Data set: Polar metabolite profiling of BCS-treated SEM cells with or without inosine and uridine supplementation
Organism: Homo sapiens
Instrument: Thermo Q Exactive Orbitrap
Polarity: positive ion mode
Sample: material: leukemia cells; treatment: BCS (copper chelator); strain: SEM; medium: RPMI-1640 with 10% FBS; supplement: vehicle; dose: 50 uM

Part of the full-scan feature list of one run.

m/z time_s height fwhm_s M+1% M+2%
139.119 267 1.1e7 14 - -
118.086 267 4.5e6 6 - -
139.119 272 1.1e7 6 - -
129.105 272 2.1e6 11 - -
414.034 272 1.4e6 69 - -
202.071 272 1.2e6 18 - -
255.043 274 9.9e5 6 - -
414.005 276 2.8e8 76 18 8
187.180 276 3.3e6 13 12 -
378.968 276 3.3e6 70 - -
86.096 282 8.4e6 17 6 -
92.110 282 3.4e6 16 - -
413.983 282 2.5e6 60 12 7
413.977 282 2.1e6 69 13 10
812.977 282 1.9e6 83 36 -
129.105 285 1.3e6 38 - -
89.997 287 1.1e6 5 - -
413.994 288 4.5e6 56 - -
132.102 294 2.5e7 53 8 1
118.086 295 2.7e7 31 6 -
139.119 295 1.4e7 20 - -
92.110 295 3.5e6 18 - -
245.065 295 1.5e6 36 14 -
127.061 295 1.1e6 16 - -
263.076 296 2.9e6 38 13 -
104.053 300 1.4e6 20 - -
155.069 303 1.2e6 21 - -
216.134 303 1.1e6 24 - -
156.072 304 2.8e7 23 - -
150.058 304 1.6e7 22 6 5
138.049 304 1.0e7 18 - -
133.032 304 6.4e6 22 5 5
109.063 304 1.7e6 13 - -
188.071 305 4.8e6 25 12 -
158.068 305 1.4e6 20 - -
199.108 305 1.2e6 24 - -
205.097 306 3.5e6 28 13 -
102.055 306 1.5e6 13 - -
130.159 310 9.3e6 71 8 -
364.989 314 8.9e5 44 18 10
120.066 315 3.7e6 16 - -
120.065 322 4.5e6 6 - -
120.066 328 4.9e6 22 - -
185.092 332 1.1e6 5 - -
102.055 334 6.4e6 32 - -
150.058 337 2.7e6 9 - -
192.050 339 9.8e6 17 7 1
418.961 340 1.1e7 49 - -
160.133 340 4.3e6 31 8 -
174.040 340 1.6e6 19 8 -
124.100 344 7.6e6 15 - -
178.123 344 2.6e6 39 13 -
222.097 344 2.5e6 22 9 -
77.091 344 2.4e6 16 - -
434.935 344 1.9e6 49 - -
419.964 344 1.8e6 46 - -
72.081 344 1.6e6 16 5 -
420.955 347 9.6e5 38 - -
814.933 348 5.7e6 76 33 23
116.066 350 1.1e6 9 - -
116.076 350 1.0e6 14 - -
116.074 353 1.2e6 17 - -
102.128 354 2.2e6 13 8 -
116.071 355 1.7e8 15 6 -
75.076 355 1.1e6 29 - -
70.065 356 4.7e6 31 6 -
122.084 357 1.8e7 15 - -
116.067 357 1.7e6 10 - -
158.154 358 2.8e6 13 - -
116.066 358 1.2e6 13 - -
230.186 361 1.4e6 9 13 -
410.073 362 1.5e6 7 - -
461.358 362 1.4e6 74 28 6
836.913 364 1.5e6 20 37 22
88.112 365 1.5e6 9 6 -
165.051 366 1.1e6 25 - -
130.123 368 3.7e6 9 7 -
176.128 370 9.5e5 16 - -
120.065 371 1.7e6 9 - -
116.071 373 9.6e7 21 - -
130.050 374 1.2e6 21 - -
74.096 376 2.5e6 9 4 -
378.139 377 1.1e7 21 18 -
117.074 377 5.4e6 6 - -
319.063 377 1.1e6 27 - -
170.092 377 1.1e6 21 - -
285.058 378 6.1e6 27 11 2
321.129 378 1.1e6 23 16 -
384.153 378 9.9e5 21 16 -
139.050 379 1.1e6 17 - -
206.102 380 2.8e6 17 9 -
128.071 380 1.4e6 15 - -
182.081 383 1.7e7 18 9 -
414.005 383 8.8e6 5 14 8
115.039 383 4.6e6 20 5 -
145.100 383 4.5e6 20 - -
174.085 383 4.4e6 10 - -
165.055 383 4.3e6 20 10 -
261.060 383 2.4e6 17 10 28
442.099 383 2.0e6 21 15 -
418.961 383 1.9e6 6 - -
279.071 383 1.7e6 16 14 -
123.044 383 1.3e6 17 10 -
188.101 383 1.3e6 20 - -
322.076 383 1.1e6 20 17 -
263.076 384 9.3e7 20 11 2
245.065 384 2.8e7 18 12 2
192.108 384 2.0e7 20 - -
162.112 384 1.4e7 27 8 -
130.068 384 1.6e6 20 - -
191.105 384 1.5e6 18 - -
227.055 384 1.3e6 22 12 -
197.045 384 1.3e6 18 - -
127.076 384 9.2e5 18 - -
136.076 385 4.3e6 17 10 -
146.118 385 3.5e6 31 8 -
454.177 385 3.2e6 17 11 -
444.150 385 3.0e6 16 21 5
144.029 385 1.9e6 22 - -
399.146 385 1.1e6 16 - -
225.072 386 7.1e6 21 6 2
190.035 386 6.5e6 22 8 2
208.045 386 4.8e6 21 6 -
389.118 386 9.9e5 16 - -
307.065 392 2.9e6 37 12 -
230.027 393 7.4e6 28 7 2
175.108 396 2.4e6 19 7 -
257.027 400 9.0e5 19 - -
166.053 401 3.6e6 8 - -
204.087 403 1.9e6 17 7 -
172.067 406 2.9e6 20 - -
269.039 409 3.2e6 16 6 -
247.057 412 1.0e7 16 7 -
222.097 412 2.0e6 51 8 -
252.108 412 1.5e6 44 10 -
203.066 413 1.7e6 31 9 -
323.012 415 5.4e6 17 8 9
319.005 415 4.6e6 17 11 9
298.094 416 9.8e5 17 - -
104.071 417 1.8e6 34 - -
306.129 419 8.9e5 23 14 -
192.050 421 1.3e7 29 7 1
122.081 421 9.7e6 22 5 -
289.054 421 9.9e5 65 - -
247.140 422 9.0e5 27 11 -
354.083 425 2.1e6 5 - -
124.087 425 1.6e6 159 8 -
205.068 429 1.6e6 21 10 -
354.083 431 4.7e6 5 - -
265.103 431 2.4e6 8 - -
185.092 431 1.9e6 5 - -
250.092 431 1.6e6 66 - -
326.088 431 1.5e6 5 - -
171.113 431 1.2e6 101 - -
353.087 431 1.0e6 5 - -
247.093 431 9.6e5 10 - -
296.131 431 9.1e5 116 - -
214.032 434 1.8e6 42 7 -
265.103 437 1.4e6 5 - -
354.083 437 1.1e6 5 - -
165.087 437 9.5e5 8 - -
132.077 439 4.0e6 5 - -
104.107 441 7.5e6 36 5 -
130.159 442 2.5e6 39 - -
144.982 442 1.5e6 24 - -
291.068 443 1.2e6 28 - -
132.076 446 2.4e7 6 - -
441.162 447 2.5e7 14 20 3
102.055 447 2.6e6 10 - -
130.159 449 2.9e6 28 - -
130.050 449 2.1e6 13 - -
280.092 449 8.9e5 15 - -
332.095 450 1.7e6 17 - -
132.107 450 9.2e5 20 - -
412.117 451 2.5e6 10 18 -
310.113 451 1.9e6 16 11 -
132.071 452 1.4e6 24 - -
132.070 452 1.3e6 21 - -
184.073 452 1.1e6 29 - -
258.110 453 1.9e8 21 9 1
86.060 453 7.1e6 9 - -
118.086 453 6.7e6 111 - -
666.131 453 2.7e6 14 26 7
122.096 453 1.6e6 99 13 -
274.092 453 1.1e6 18 - -
132.066 454 2.4e8 21 6 1
132.076 454 5.2e7 13 5 3
125.076 454 9.0e6 9 - -
90.055 454 4.9e6 6 - -
362.083 454 1.2e6 13 - -
114.055 456 1.9e6 21 7 -
208.045 456 1.5e6 20 - -
147.029 456 1.2e6 11 - -
133.069 457 1.4e7 21 2 -
212.095 458 2.3e7 25 8 -
86.060 458 6.6e6 11 5 -
232.043 458 3.4e6 55 - -
74.060 458 2.2e6 21 - -
190.035 458 1.7e6 21 - -
233.077 458 1.6e6 15 - -
132.061 458 1.3e6 11 - -
156.029 458 1.3e6 17 - -
340.047 459 3.9e6 16 - -
446.053 459 2.9e6 16 - -
209.077 459 2.3e6 23 14 -
497.059 459 1.7e6 16 - -
78.067 459 1.4e6 21 - -
179.040 459 1.3e6 16 - -
296.097 459 1.3e6 16 16 -
244.190 459 1.2e6 109 - -
342.103 459 9.8e5 16 - -
503.051 459 9.1e5 15 - -
83.060 459 9.0e5 33 - -
129.018 459 8.9e5 14 - -
120.065 460 2.5e7 21 4 -
192.050 460 1.3e7 18 7 -
125.076 460 1.1e7 6 - -
713.066 460 8.4e6 16 8 80
711.068 460 7.0e6 16 8 -
102.055 460 5.3e6 15 4 -
338.341 460 5.0e6 25 26 -
336.090 460 4.7e6 26 - -
338.050 460 4.6e6 16 - -
709.071 460 3.8e6 15 9 -
717.060 460 3.7e6 16 6 44
129.066 460 2.9e6 17 - -
444.056 460 2.7e6 16 - -
336.053 460 2.4e6 16 - -
499.056 460 2.4e6 16 - -
100.112 460 2.2e6 50 7 -
448.050 460 2.2e6 15 - -
501.054 460 1.8e6 15 - -
107.065 460 1.6e6 21 - -
146.045 460 1.6e6 17 - -
177.044 460 1.4e6 16 - -
391.052 460 1.4e6 15 - -
347.058 460 1.4e6 28 - -
285.046 460 1.2e6 16 - -
442.059 460 1.2e6 14 - -
707.074 460 9.6e5 15 - -
335.082 460 9.4e5 23 - -
132.024 460 9.0e5 7 - -
210.061 461 4.5e6 14 6 -
177.039 461 2.9e6 9 - -
149.044 461 2.4e6 7 - -
355.068 461 1.8e6 22 - -
314.108 461 1.8e6 14 14 -
342.044 461 1.5e6 16 - -
261.060 461 1.5e6 15 - -
393.102 461 1.5e6 13 17 -
393.050 461 1.2e6 15 - -
184.082 461 1.1e6 7 - -
450.047 461 9.4e5 16 - -
174.040 462 1.6e7 18 6 1
189.037 462 3.4e6 9 - -
203.066 462 2.1e6 13 - -
332.561 464 3.2e6 8 27 -
319.063 464 2.2e6 17 - -
323.094 464 9.8e5 18 - -
333.086 465 2.2e7 26 - -
90.055 465 1.5e7 14 4 -
348.070 465 1.1e7 14 9 -
410.073 465 1.5e6 21 - -
214.091 465 9.9e5 26 - -
170.058 466 3.4e7 16 4 -
94.062 466 4.6e6 9 - -
102.055 466 4.5e6 9 - -
136.062 466 1.1e6 28 - -
281.098 467 9.5e5 12 - -
280.102 467 8.9e5 22 - -
148.060 469 3.8e6 21 - -
90.055 470 9.6e6 7 - -
146.092 473 9.3e5 18 - -
101.071 474 1.7e6 6 - -
437.092 475 1.3e6 23 - -
171.076 476 4.4e6 6 - -
84.044 477 9.1e6 7 - -
664.116 477 6.8e6 17 26 -
130.044 477 1.1e6 12 - -
110.027 479 1.9e6 12 - -
169.058 479 1.3e6 7 - -
130.050 483 3.2e8 23 6 1
147.076 483 2.7e8 22 6 1
171.076 483 7.8e6 22 7 -
84.044 484 1.6e7 9 - -
132.065 484 8.5e6 21 - -
101.071 484 5.1e6 20 4 -
131.047 484 1.2e6 23 13 -
110.027 485 6.0e6 11 3 5
130.045 485 2.1e6 22 - -
148.073 485 1.9e6 22 - -
130.089 485 1.2e6 7 - -
147.123 485 9.7e5 7 - -
773.075 485 9.2e5 13 25 40
126.022 487 5.4e7 16 2 5
144.982 487 2.2e6 26 - -
148.004 487 1.2e6 24 - -
130.009 487 9.3e5 5 - -
167.048 487 9.2e5 20 - -
131.053 488 1.4e7 5 - -
251.036 488 2.4e6 13 - -
141.018 490 5.7e6 7 - -
130.011 490 1.2e6 8 - -
147.030 490 1.0e6 8 - -
90.055 491 4.5e6 10 4 -
102.055 491 2.1e6 22 - -
130.056 491 1.4e6 15 - -
165.087 491 1.1e6 5 - -
537.042 492 1.2e6 18 22 18
95.013 493 2.8e6 10 9 -
333.086 496 2.3e7 23 11 4
361.056 496 1.3e7 22 14 -
336.090 496 4.7e6 24 12 6
378.083 496 4.4e6 23 - -
237.006 497 1.1e6 21 - -
191.066 497 8.9e5 20 - -
177.039 498 3.1e7 20 6 -
141.018 498 8.3e6 13 6 -
199.021 498 6.1e6 18 7 -
192.050 498 5.5e6 22 - -
129.018 498 4.4e6 6 - -
368.082 498 2.9e6 17 14 -
233.076 498 2.0e6 18 - -
232.042 498 2.0e6 22 8 -
394.078 498 1.5e6 18 21 -
399.012 498 1.1e6 21 21 -
383.038 499 9.7e6 18 14 3
194.066 499 2.8e6 21 8 -
210.061 499 1.6e6 20 10 -
190.071 499 1.4e6 11 - -
377.087 499 1.1e6 23 - -
113.023 499 9.0e5 15 - -
382.042 500 2.3e6 18 - -
116.034 500 1.8e6 10 - -
373.037 500 1.2e6 20 16 -
255.016 500 9.1e5 20 - -
360.060 502 3.3e6 23 - -
104.071 502 3.1e6 19 6 -
263.087 502 1.5e6 10 15 -
276.998 502 1.2e6 15 - -
133.061 503 4.2e7 13 4 1
87.055 503 3.5e6 13 3 -
393.102 503 1.1e6 19 15 -
156.042 505 2.6e6 14 - -
252.107 505 1.6e6 9 12 -
98.984 506 9.3e5 10 - -
184.073 507 4.9e8 26 6 1
136.064 507 3.0e6 6 - -
508.110 507 1.9e6 14 21 -
125.000 508 2.9e6 15 - -
131.034 508 2.4e6 11 - -
185.071 508 1.8e6 22 - -
339.107 508 1.0e6 9 - -
148.060 510 5.0e8 11 0 1
149.064 510 2.9e7 11 2 1
102.055 510 2.9e7 11 4 -
154.074 510 1.3e7 11 - -
131.053 510 1.2e7 15 - -
206.055 510 3.5e6 11 7 -
85.028 510 1.0e6 23 - -
367.139 511 9.5e6 7 9 -
136.064 511 3.4e6 6 - -
184.007 511 1.8e6 13 - -
184.142 511 1.6e6 7 - -
130.011 511 1.2e6 9 - -
130.090 511 9.7e5 7 - -
184.087 511 9.5e5 14 - -
84.044 512 3.6e7 11 4 -
184.065 512 3.4e6 13 - -
148.065 512 3.1e6 10 - -
130.045 512 1.6e6 10 - -
216.063 515 2.3e6 11 - -
688.134 515 2.1e6 15 33 -
76.039 515 1.6e6 8 - -
427.099 515 1.1e6 13 - -
184.138 515 1.0e6 10 - -
131.053 516 6.1e6 7 - -
106.050 518 7.5e6 7 4 -
110.057 519 2.1e6 11 - -
399.144 520 3.7e6 24 - -
527.052 520 1.6e6 22 25 9
98.984 521 2.0e6 8 - -
505.069 522 8.1e7 16 21 8
508.073 522 1.8e7 16 17 8
306.075 522 3.1e6 17 14 -
162.076 522 2.8e6 26 - -
176.103 523 2.7e6 16 7 -
159.076 524 2.4e6 17 8 -
124.087 524 1.8e6 314 - -
98.984 527 3.4e6 6 - -
139.055 527 2.2e6 22 - -
263.087 527 1.6e6 18 10 -
125.000 527 1.3e6 33 - -
140.011 527 1.0e6 16 - -
173.021 528 9.1e6 15 3 2
195.003 530 1.7e6 17 - -
410.073 530 1.4e6 26 19 -
437.092 530 1.1e6 26 - -
134.045 531 2.4e6 22 - -
419.081 531 1.9e6 18 19 -
